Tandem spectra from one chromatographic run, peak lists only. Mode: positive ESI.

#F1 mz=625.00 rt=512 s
622.4239: 48;
621.4189: 173;
600.2695: 38;
599.2642: 150;
593.2441: 31;
425.2107: 59;
424.2028: 208;
423.1992: 1000;
335.2207: 32;
321.2405: 46;
312.1311: 42;
311.1266: 400;
305.1095: 167;
279.0936: 158;
277.1451: 29;
207.0325: 33;
203.1068: 68;
201.0472: 149;
142.9385: 45;
136.9224: 40;
100.0761: 38;
84.9602: 98

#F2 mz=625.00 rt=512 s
622.4221: 53;
621.4194: 223;
600.2703: 46;
599.2637: 216;
593.2477: 55;
425.2126: 71;
424.2036: 193;
423.1998: 1000;
321.2404: 56;
319.2262: 48;
312.1310: 52;
311.1270: 535;
305.1102: 231;
281.0530: 39;
279.0946: 175;
207.0332: 48;
203.1068: 62;
201.0465: 183;
142.9394: 64;
136.9224: 46;
100.0760: 56;
84.9602: 136

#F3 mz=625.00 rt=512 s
622.4225: 76;
621.4178: 299;
600.2673: 58;
599.2643: 306;
593.2461: 78;
425.2126: 87;
424.2030: 163;
423.1991: 1000;
335.2212: 52;
321.2409: 91;
319.2238: 60;
312.1290: 57;
311.1270: 722;
305.1095: 327;
279.0939: 242;
207.0333: 52;
203.1073: 66;
201.0467: 217;
142.9392: 95;
136.9223: 60;
100.0768: 64;
84.9600: 180

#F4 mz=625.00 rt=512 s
622.4240: 107;
621.4194: 394;
600.2681: 75;
599.2643: 348;
593.2469: 95;
425.2122: 80;
424.2039: 143;
423.1993: 847;
321.2404: 107;
319.2257: 87;
312.1314: 95;
311.1266: 1000;
305.1100: 444;
279.0945: 313;
207.0332: 87;
201.0470: 285;
200.2016: 82;
142.9393: 121;
136.9218: 87;
100.0760: 97;
98.9623: 69;
84.9601: 276

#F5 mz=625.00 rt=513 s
622.4243: 105;
621.4191: 383;
599.2661: 365;
547.3460: 86;
425.2139: 70;
424.2046: 92;
423.2000: 506;
335.2213: 88;
321.2413: 143;
319.2254: 100;
312.1321: 86;
311.1270: 1000;
305.1100: 410;
279.0948: 388;
207.0336: 74;
201.0469: 323;
200.2015: 312;
142.9385: 125;
136.9231: 89;
100.0765: 124;
98.9623: 74;
84.9603: 296

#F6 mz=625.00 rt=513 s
622.4259: 81;
621.4187: 371;
599.2638: 277;
547.3452: 87;
452.2375: 83;
429.1891: 101;
423.1995: 266;
333.2057: 81;
321.2403: 119;
319.2251: 114;
312.1300: 76;
311.1268: 878;
305.1103: 368;
279.0944: 369;
201.2050: 127;
201.0472: 365;
200.2016: 1000;
142.9390: 104;
136.9215: 71;
100.0764: 111;
88.0762: 100;
84.9601: 266

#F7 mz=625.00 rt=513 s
622.4255: 41;
621.4183: 141;
599.2669: 82;
547.3474: 43;
452.2385: 38;
429.1900: 93;
423.1992: 79;
335.2200: 42;
321.2421: 65;
319.2253: 49;
311.1273: 328;
305.1103: 114;
301.0759: 38;
279.0938: 183;
201.2048: 130;
201.0467: 190;
200.2013: 1000;
142.9393: 36;
102.0917: 90;
100.0765: 50;
88.0762: 111;
84.9602: 140

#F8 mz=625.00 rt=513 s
621.4200: 68;
599.2646: 26;
547.3452: 26;
429.1884: 75;
423.2001: 41;
335.2201: 20;
333.2047: 22;
330.3365: 24;
321.2388: 33;
319.2251: 26;
311.1270: 137;
305.1095: 49;
279.0945: 90;
201.2047: 132;
201.0470: 86;
200.2013: 1000;
116.1080: 39;
102.0918: 94;
100.0759: 31;
98.9627: 21;
88.0761: 112;
84.9602: 69

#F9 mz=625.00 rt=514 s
621.4202: 38;
547.3477: 20;
430.1934: 11;
429.1893: 63;
423.1999: 38;
333.2054: 15;
330.3380: 62;
321.2411: 27;
319.2253: 17;
311.1276: 67;
305.1107: 19;
279.0943: 54;
201.2046: 134;
201.0473: 47;
200.2016: 1000;
130.1232: 12;
116.1078: 39;
102.0919: 107;
100.0763: 21;
88.0760: 113;
84.9603: 50;
74.0603: 13

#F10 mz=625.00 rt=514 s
621.4186: 25;
547.3470: 13;
429.1890: 57;
423.1997: 50;
333.2044: 12;
331.3423: 25;
330.3374: 142;
321.2411: 22;
319.2257: 16;
311.1284: 36;
279.0945: 41;
201.2048: 136;
201.0468: 41;
200.2016: 1000;
130.1225: 14;
116.1067: 33;
102.0917: 109;
100.0765: 17;
95.0859: 12;
88.0759: 121;
84.9599: 35;
74.0602: 16

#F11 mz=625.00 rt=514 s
621.4196: 21;
547.3482: 15;
429.1892: 53;
424.2035: 12;
423.1995: 68;
331.3405: 53;
330.3374: 253;
321.2413: 18;
319.2252: 14;
312.3278: 20;
311.1272: 19;
279.0940: 34;
201.2048: 149;
201.0474: 37;
200.2016: 1000;
130.1229: 14;
116.1073: 39;
102.0918: 110;
100.0762: 16;
88.0761: 138;
84.9599: 32;
74.0605: 16

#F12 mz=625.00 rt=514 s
621.4203: 19;
474.2530: 13;
429.1892: 47;
424.2038: 19;
423.2000: 103;
331.3413: 85;
330.3379: 410;
321.2409: 15;
319.2248: 15;
312.3275: 29;
311.1281: 14;
279.0938: 34;
201.2050: 142;
201.0475: 37;
200.2018: 1000;
130.1239: 16;
116.1078: 41;
102.0919: 115;
100.0761: 14;
88.0763: 139;
84.9602: 32;
74.0607: 15

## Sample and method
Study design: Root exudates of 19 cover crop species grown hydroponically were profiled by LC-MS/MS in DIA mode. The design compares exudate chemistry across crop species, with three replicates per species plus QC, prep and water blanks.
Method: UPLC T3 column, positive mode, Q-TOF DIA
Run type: pooled QC
Title: CoverCrop RootExudates LCMS/MS DIA
Repository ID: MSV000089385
